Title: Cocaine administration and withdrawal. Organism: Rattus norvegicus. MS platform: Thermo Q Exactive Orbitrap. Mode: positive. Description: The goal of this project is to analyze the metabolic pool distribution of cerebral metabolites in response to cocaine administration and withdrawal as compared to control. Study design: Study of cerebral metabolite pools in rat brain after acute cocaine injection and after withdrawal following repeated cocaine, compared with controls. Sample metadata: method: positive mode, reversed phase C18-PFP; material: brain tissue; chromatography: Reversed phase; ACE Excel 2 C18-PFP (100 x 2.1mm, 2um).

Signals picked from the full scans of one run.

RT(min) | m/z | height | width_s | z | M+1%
5.86 | 815.7 | 1.0e5 | 2 | 1 | 73
5.86 | 406.2 | 7.1e4 | 4 | - | -
5.86 | 682.3 | 7.1e4 | 4 | - | -
5.86 | 793.2 | 5.9e4 | 3 | 1 | 62
5.86 | 596.3 | 5.2e4 | 6 | - | -
5.86 | 908.0 | 4.4e4 | 3 | - | -
5.86 | 581.4 | 3.6e4 | 9 | - | -
5.86 | 664.5 | 3.6e4 | 4 | - | -
5.86 | 688.6 | 3.5e4 | 4 | - | -
5.86 | 674.8 | 3.5e4 | 3 | - | -
5.86 | 589.0 | 3.4e4 | 4 | - | -
5.86 | 350.2 | 3.2e4 | 3 | - | -
5.86 | 455.5 | 3.1e4 | 9 | - | -
5.87 | 610.3 | 1.2e5 | 9 | - | -
5.87 | 405.6 | 7.9e4 | 2 | - | -
5.87 | 758.5 | 7.1e4 | 4 | 1 | 69
5.87 | 96.2 | 4.2e4 | 4 | - | -
5.87 | 592.3 | 3.4e4 | 5 | - | -
5.87 | 479.2 | 3.2e4 | 5 | - | -
5.88 | 619.6 | 6.6e4 | 3 | - | -
5.88 | 623.4 | 4.1e4 | 6 | - | -
5.88 | 883.1 | 3.1e4 | 3 | - | -
5.88 | 780.5 | 1.3e5 | 4 | 1 | 44
5.88 | 373.0 | 5.6e4 | 4 | - | -
5.88 | 782.5 | 4.9e4 | 3 | - | -
5.88 | 327.4 | 4.2e4 | 3 | - | -
5.88 | 627.3 | 3.8e4 | 5 | - | -
5.88 | 492.7 | 3.7e4 | 3 | - | -
5.88 | 907.1 | 3.4e4 | 9 | - | -
5.88 | 876.3 | 3.1e4 | 8 | - | -
5.88 | 888.5 | 3.0e4 | 5 | - | -
5.89 | 637.6 | 1.4e5 | 4 | 1 | 51
5.89 | 609.4 | 9.0e4 | 8 | - | -
5.89 | 672.7 | 8.9e4 | 2 | 1 | 47
5.89 | 603.4 | 6.4e4 | 3 | - | -
5.89 | 621.4 | 4.8e4 | 3 | - | -
5.89 | 368.5 | 4.7e4 | 3 | - | -
5.89 | 620.3 | 4.5e4 | 3 | - | -
5.89 | 491.9 | 4.5e4 | 3 | - | -
5.89 | 478.5 | 4.4e4 | 5 | - | -
5.89 | 629.3 | 4.2e4 | 5 | - | -
5.89 | 723.4 | 3.6e4 | 4 | - | -
5.89 | 902.9 | 3.3e4 | 3 | 1 | 62
5.89 | 622.3 | 3.2e4 | 6 | - | -
5.89 | 730.0 | 3.0e4 | 2 | - | -
5.89 | 585.4 | 3.0e4 | 6 | - | -
5.90 | 371.1 | 1.3e5 | 3 | 1 | 31
5.90 | 375.5 | 1.2e5 | 4 | - | -
5.90 | 993.8 | 7.9e4 | 2 | - | -
5.90 | 615.5 | 7.0e4 | 4 | 1 | 58
5.90 | 770.7 | 5.3e4 | 3 | - | -
5.90 | 802.9 | 4.5e4 | 2 | 1 | 48
5.90 | 715.7 | 4.4e4 | 5 | - | -
5.90 | 876.6 | 4.3e4 | 12 | - | -
5.90 | 737.7 | 4.0e4 | 3 | - | -
5.90 | 783.4 | 4.0e4 | 2 | - | -
5.90 | 724.5 | 3.5e4 | 5 | - | -
5.90 | 776.6 | 3.4e4 | 6 | - | -
5.90 | 358.6 | 3.3e4 | 4 | - | -
5.90 | 518.3 | 3.1e4 | 4 | - | -
5.90 | 695.6 | 3.1e4 | 7 | - | -
5.90 | 580.6 | 3.0e4 | 5 | - | -
5.90 | 359.2 | 1.3e5 | 3 | 1 | 27
5.90 | 740.0 | 9.8e4 | 3 | 1 | 44
5.90 | 387.3 | 5.8e4 | 4 | - | -
5.90 | 282.9 | 5.3e4 | 6 | - | -
5.90 | 992.5 | 3.0e4 | 6 | - | -
5.94 | 103.2 | 4.4e4 | 23 | - | -
5.94 | 288.6 | 4.1e4 | 4 | - | -
5.95 | 201.0 | 4.1e4 | 5 | - | -
5.97 | 453.3 | 7.4e4 | 1 | - | -
5.97 | 905.4 | 4.9e4 | 6 | 1 | 57
5.97 | 681.3 | 3.9e4 | 2 | - | -
5.97 | 825.0 | 3.8e4 | 4 | - | -
5.97 | 536.5 | 3.1e4 | 3 | - | -
5.98 | 695.4 | 7.4e4 | 3 | - | -
5.98 | 885.9 | 7.1e4 | 3 | - | -
5.98 | 800.7 | 6.7e4 | 3 | - | -
5.98 | 998.3 | 6.7e4 | 3 | 1 | 72
5.98 | 408.4 | 6.0e4 | 3 | - | -
5.98 | 882.0 | 5.9e4 | 2 | - | -
5.98 | 888.9 | 5.6e4 | 3 | - | -
5.98 | 909.3 | 5.1e4 | 2 | 1 | 67
5.98 | 679.6 | 4.4e4 | 4 | - | -
5.98 | 945.6 | 3.8e4 | 6 | - | -
5.98 | 752.8 | 3.6e4 | 3 | - | -
5.98 | 967.3 | 3.3e4 | 2 | - | -
5.99 | 948.5 | 1.5e5 | 1 | 1 | 37
5.99 | 495.4 | 1.4e5 | 3 | - | -
5.99 | 742.4 | 1.3e5 | 3 | 1 | 68
5.99 | 409.3 | 1.3e5 | 3 | - | -
5.99 | 826.6 | 1.0e5 | 3 | 1 | 50
5.99 | 496.0 | 1.0e5 | 4 | 1 | 48
5.99 | 882.7 | 8.1e4 | 2 | - | -
5.99 | 891.1 | 7.6e4 | 2 | 1 | 63
5.99 | 913.9 | 7.1e4 | 3 | - | -
5.99 | 918.4 | 6.9e4 | 3 | - | -
5.99 | 889.9 | 6.4e4 | 2 | - | -
5.99 | 840.2 | 5.9e4 | 2 | 1 | 34
5.99 | 696.6 | 5.9e4 | 2 | - | -
5.99 | 878.6 | 5.7e4 | 2 | 1 | 29
5.99 | 943.5 | 5.1e4 | 2 | - | -
5.99 | 727.5 | 4.9e4 | 3 | 1 | 60
5.99 | 881.0 | 4.9e4 | 3 | - | -
5.99 | 834.8 | 4.8e4 | 4 | 1 | 73
5.99 | 828.7 | 4.7e4 | 2 | - | -
5.99 | 976.1 | 4.7e4 | 3 | 1 | 68
5.99 | 749.7 | 4.5e4 | 1 | - | -
5.99 | 911.9 | 4.3e4 | 4 | - | -
5.99 | 184.3 | 4.2e4 | 4 | - | -
5.99 | 748.9 | 4.2e4 | 2 | - | -
5.99 | 494.6 | 4.2e4 | 4 | - | -
5.99 | 709.2 | 4.1e4 | 5 | 1 | 63
5.99 | 422.3 | 4.0e4 | 3 | - | -
5.99 | 732.6 | 3.9e4 | 3 | - | -
5.99 | 891.9 | 3.5e4 | 4 | - | -
5.99 | 971.2 | 3.4e4 | 2 | - | -
5.99 | 788.3 | 3.3e4 | 3 | - | -
5.99 | 748.4 | 3.3e4 | 3 | - | -
5.99 | 873.8 | 3.2e4 | 4 | - | -
5.99 | 774.3 | 3.0e4 | 4 | - | -
5.99 | 801.9 | 1.4e5 | 3 | - | -
5.99 | 883.6 | 1.0e5 | 3 | 1 | 89
5.99 | 931.3 | 8.3e4 | 2 | 1 | 38
5.99 | 758.6 | 8.3e4 | 2 | - | -
5.99 | 686.1 | 8.0e4 | 2 | - | -
5.99 | 815.8 | 7.9e4 | 2 | - | -
5.99 | 734.5 | 7.5e4 | 2 | - | -
5.99 | 440.1 | 5.9e4 | 3 | - | -
5.99 | 894.9 | 5.6e4 | 2 | - | -
5.99 | 785.8 | 5.5e4 | 2 | - | -
5.99 | 935.4 | 5.3e4 | 2 | 1 | 65
5.99 | 995.8 | 4.6e4 | 2 | 1 | 87
5.99 | 733.6 | 4.3e4 | 3 | - | -
5.99 | 877.3 | 3.8e4 | 3 | - | -
5.99 | 845.2 | 3.7e4 | 2 | - | -
5.99 | 927.9 | 3.6e4 | 3 | - | -
5.99 | 910.9 | 3.5e4 | 5 | - | -
5.99 | 874.5 | 3.3e4 | 3 | - | -
5.99 | 672.2 | 3.2e4 | 2 | - | -
5.99 | 925.9 | 3.2e4 | 2 | - | -
5.99 | 778.5 | 3.1e4 | 2 | 1 | 67
5.99 | 544.6 | 3.1e4 | 5 | - | -
5.99 | 966.6 | 3.1e4 | 4 | - | -
5.99 | 512.9 | 3.1e4 | 3 | - | -
5.99 | 674.6 | 3.1e4 | 4 | - | -
5.99 | 702.6 | 3.0e4 | 2 | - | -
6.00 | 820.0 | 1.4e5 | 4 | - | -
6.00 | 694.5 | 1.3e5 | 3 | - | -
6.00 | 693.4 | 1.2e5 | 2 | - | -
6.00 | 428.5 | 9.4e4 | 4 | - | -
6.00 | 784.4 | 5.0e4 | 4 | - | -
6.00 | 680.4 | 4.9e4 | 3 | - | -
6.00 | 681.5 | 4.4e4 | 5 | - | -
6.00 | 720.6 | 4.2e4 | 3 | 1 | 44
6.00 | 834.5 | 4.0e4 | 4 | - | -
6.00 | 629.1 | 3.5e4 | 3 | - | -
6.01 | 455.0 | 1.3e5 | 4 | - | -
6.01 | 535.9 | 9.2e4 | 2 | - | -
6.01 | 649.7 | 6.2e4 | 9 | - | -
6.01 | 532.7 | 5.5e4 | 4 | - | -
6.01 | 498.1 | 4.4e4 | 3 | - | -
6.01 | 797.6 | 4.1e4 | 4 | - | -
6.01 | 502.1 | 4.0e4 | 1 | - | -
6.01 | 511.0 | 3.9e4 | 3 | - | -
6.01 | 668.3 | 3.4e4 | 3 | - | -
6.01 | 647.3 | 3.4e4 | 5 | - | -
6.01 | 538.6 | 3.4e4 | 3 | - | -
6.01 | 557.7 | 3.2e4 | 4 | - | -
6.01 | 959.0 | 3.1e4 | 2 | - | -
6.01 | 430.5 | 3.0e4 | 3 | - | -
6.01 | 176.1 | 1.3e5 | 3 | - | -
6.01 | 207.9 | 1.3e5 | 2 | - | -
6.01 | 330.0 | 1.3e5 | 2 | - | -
6.01 | 328.1 | 9.0e4 | 2 | - | -
6.01 | 203.2 | 6.7e4 | 2 | - | -
6.01 | 537.3 | 4.4e4 | 3 | - | -
6.01 | 424.4 | 4.2e4 | 2 | - | -
6.02 | 256.8 | 1.4e5 | 2 | 1 | 14
6.02 | 332.7 | 1.3e5 | 2 | - | -
6.02 | 288.8 | 8.9e4 | 2 | - | -
6.02 | 334.8 | 7.8e4 | 2 | - | -
6.02 | 275.0 | 4.6e4 | 4 | - | -
6.02 | 274.2 | 4.5e4 | 5 | - | -
6.02 | 318.6 | 4.3e4 | 5 | - | -
6.02 | 249.2 | 4.1e4 | 2 | - | -
6.02 | 391.0 | 3.6e4 | 5 | - | -
6.02 | 242.9 | 3.4e4 | 6 | - | -
6.02 | 272.4 | 3.4e4 | 2 | - | -
6.03 | 174.3 | 5.9e4 | 7 | - | -
6.03 | 356.6 | 4.1e4 | 3 | - | -
6.03 | 262.8 | 3.8e4 | 5 | - | -
6.03 | 314.0 | 3.6e4 | 4 | - | -
6.03 | 302.7 | 3.4e4 | 3 | - | -
6.03 | 271.0 | 4.3e4 | 7 | - | -
6.04 | 256.2 | 3.8e4 | 5 | - | -
6.05 | 657.7 | 4.2e4 | 3 | - | -
6.05 | 682.2 | 9.4e4 | 4 | 1 | 49
6.06 | 279.2 | 4.7e4 | 24 | - | -
6.08 | 576.4 | 3.0e4 | 11 | - | -
6.08 | 409.1 | 7.7e4 | 3 | - | -
6.08 | 314.6 | 4.1e4 | 6 | - | -
6.08 | 486.2 | 4.0e4 | 3 | - | -
6.09 | 487.0 | 3.6e4 | 3 | - | -
6.09 | 301.0 | 3.2e4 | 7 | - | -
6.10 | 376.2 | 5.4e4 | 13 | - | -
6.11 | 708.3 | 6.9e4 | 5 | 1 | 64
6.12 | 728.3 | 7.1e4 | 5 | - | -
6.13 | 494.2 | 3.5e4 | 3 | - | -
6.13 | 631.5 | 3.4e4 | 6 | - | -
6.13 | 402.0 | 3.3e4 | 3 | - | -
6.14 | 410.7 | 1.0e5 | 3 | - | -
6.14 | 412.9 | 5.8e4 | 3 | - | -
6.14 | 402.8 | 5.6e4 | 2 | - | -
6.14 | 664.6 | 5.5e4 | 4 | - | -
6.14 | 662.4 | 5.0e4 | 3 | - | -
6.14 | 642.2 | 5.0e4 | 3 | 1 | 47
6.14 | 606.4 | 5.0e4 | 14 | - | -
6.14 | 602.4 | 4.8e4 | 14 | - | -
6.14 | 663.6 | 4.3e4 | 3 | - | -
6.14 | 613.2 | 4.2e4 | 3 | 1 | 52
6.14 | 413.8 | 4.2e4 | 3 | - | -
6.14 | 829.5 | 4.2e4 | 6 | - | -
6.14 | 254.9 | 3.9e4 | 8 | - | -
6.14 | 691.1 | 3.5e4 | 3 | - | -
6.14 | 693.5 | 3.5e4 | 4 | - | -
6.14 | 415.1 | 3.4e4 | 4 | - | -
6.14 | 605.3 | 3.4e4 | 4 | - | -
6.14 | 483.5 | 3.0e4 | 2 | - | -
6.14 | 404.0 | 3.0e4 | 5 | - | -
6.14 | 862.2 | 3.0e4 | 5 | 1 | 83
6.14 | 607.7 | 1.1e5 | 11 | - | -
6.14 | 393.2 | 9.8e4 | 2 | - | -
6.14 | 612.3 | 7.5e4 | 5 | 1 | 48
6.14 | 591.3 | 3.9e4 | 6 | - | -
6.14 | 489.3 | 3.7e4 | 3 | - | -
6.14 | 419.1 | 3.7e4 | 6 | - | -
6.14 | 641.3 | 3.6e4 | 5 | - | -
6.14 | 713.6 | 3.4e4 | 2 | 1 | 63
6.14 | 592.3 | 3.4e4 | 4 | - | -
6.14 | 904.5 | 3.4e4 | 7 | - | -
6.14 | 694.3 | 3.3e4 | 5 | 1 | 47
6.14 | 876.3 | 3.2e4 | 9 | - | -
6.14 | 601.6 | 3.2e4 | 2 | - | -
6.14 | 420.2 | 3.1e4 | 3 | - | -
6.14 | 570.0 | 3.1e4 | 5 | - | -
6.15 | 531.5 | 9.8e4 | 4 | - | -
6.15 | 515.3 | 4.0e4 | 3 | - | -
6.15 | 596.4 | 3.5e4 | 11 | - | -
6.15 | 603.4 | 3.1e4 | 8 | - | -
6.15 | 516.2 | 3.1e4 | 7 | - | -
6.16 | 537.5 | 3.7e4 | 3 | - | -
6.16 | 654.3 | 3.6e4 | 6 | - | -
6.17 | 338.4 | 1.3e5 | 3 | 1 | 30
6.18 | 96.3 | 3.1e4 | 3 | - | -
6.19 | 97.1 | 4.7e4 | 5 | - | -
6.19 | 314.2 | 4.8e4 | 6 | - | -
6.19 | 300.9 | 3.2e4 | 9 | - | -
6.20 | 268.7 | 1.1e5 | 18 | - | -
6.20 | 288.2 | 5.1e4 | 14 | - | -
6.20 | 423.2 | 4.5e4 | 4 | 1 | 43
6.21 | 636.2 | 6.7e4 | 4 | 1 | 46
6.22 | 251.1 | 6.7e4 | 18 | - | -
6.22 | 314.9 | 3.0e4 | 8 | - | -
6.23 | 700.2 | 6.1e4 | 4 | - | -
6.23 | 254.9 | 4.3e4 | 6 | - | -
6.23 | 881.5 | 3.0e4 | 8 | - | -
6.24 | 155.1 | 8.0e4 | 12 | - | -
6.24 | 300.3 | 7.4e4 | 5 | - | -
6.24 | 701.2 | 5.0e4 | 3 | 1 | 52
6.24 | 281.9 | 4.7e4 | 4 | - | -
6.24 | 699.7 | 3.3e4 | 4 | - | -
6.24 | 237.1 | 3.2e4 | 21 | - | -
6.25 | 684.2 | 4.1e4 | 2 | - | -
6.25 | 268.0 | 3.2e4 | 7 | - | -
6.25 | 685.2 | 3.1e4 | 3 | - | -
6.25 | 252.0 | 3.2e4 | 10 | - | -
6.26 | 101.2 | 9.7e4 | 3 | - | -
6.27 | 212.5 | 9.1e4 | 3 | - | -
6.27 | 200.9 | 7.4e4 | 7 | - | -
6.27 | 208.8 | 6.4e4 | 4 | - | -
6.27 | 282.9 | 4.0e4 | 5 | - | -
6.27 | 304.0 | 3.2e4 | 6 | - | -
6.27 | 953.4 | 3.0e4 | 2 | - | -
6.28 | 204.2 | 1.0e5 | 7 | - | -
6.28 | 172.2 | 7.8e4 | 3 | - | -
6.28 | 174.1 | 5.4e4 | 5 | - | -
6.28 | 253.0 | 3.0e4 | 14 | - | -
6.29 | 279.9 | 4.2e4 | 4 | - | -
6.29 | 202.1 | 4.0e4 | 19 | - | -
6.29 | 266.0 | 3.2e4 | 8 | - | -
6.29 | 297.8 | 3.2e4 | 5 | - | -
6.29 | 116.2 | 1.4e5 | 6 | - | -
6.29 | 212.1 | 5.8e4 | 9 | - | -
6.29 | 282.2 | 3.5e4 | 2 | - | -
6.29 | 123.2 | 3.4e4 | 7 | - | -
6.30 | 127.2 | 1.2e5 | 12 | - | -
6.30 | 221.2 | 5.6e4 | 8 | - | -
6.30 | 179.5 | 5.3e4 | 5 | - | -
6.30 | 220.1 | 5.1e4 | 7 | - | -
6.30 | 128.2 | 3.9e4 | 13 | - | -
6.30 | 84.2 | 3.7e4 | 6 | - | -
6.30 | 200.1 | 3.5e4 | 23 | - | -
6.30 | 297.0 | 3.1e4 | 11 | - | -
6.30 | 281.1 | 3.0e4 | 9 | - | -
6.31 | 165.0 | 1.0e5 | 18 | - | -
6.31 | 295.0 | 6.3e4 | 4 | - | -
6.31 | 211.0 | 3.4e4 | 33 | - | -
6.31 | 164.1 | 1.0e5 | 25 | - | -
6.31 | 277.9 | 3.0e4 | 3 | - | -
6.32 | 216.2 | 5.6e4 | 8 | - | -
6.32 | 234.0 | 3.8e4 | 30 | - | -
6.32 | 329.3 | 3.0e4 | 2 | - | -
6.33 | 95.6 | 6.0e4 | 6 | - | -
6.33 | 96.1 | 8.9e4 | 8 | - | -
6.33 | 212.8 | 7.1e4 | 14 | - | -
6.33 | 188.0 | 4.5e4 | 8 | - | -
6.33 | 193.2 | 3.3e4 | 10 | - | -
6.36 | 194.0 | 8.4e4 | 12 | - | -
6.63 | 209.9 | 9.7e4 | 34 | - | -
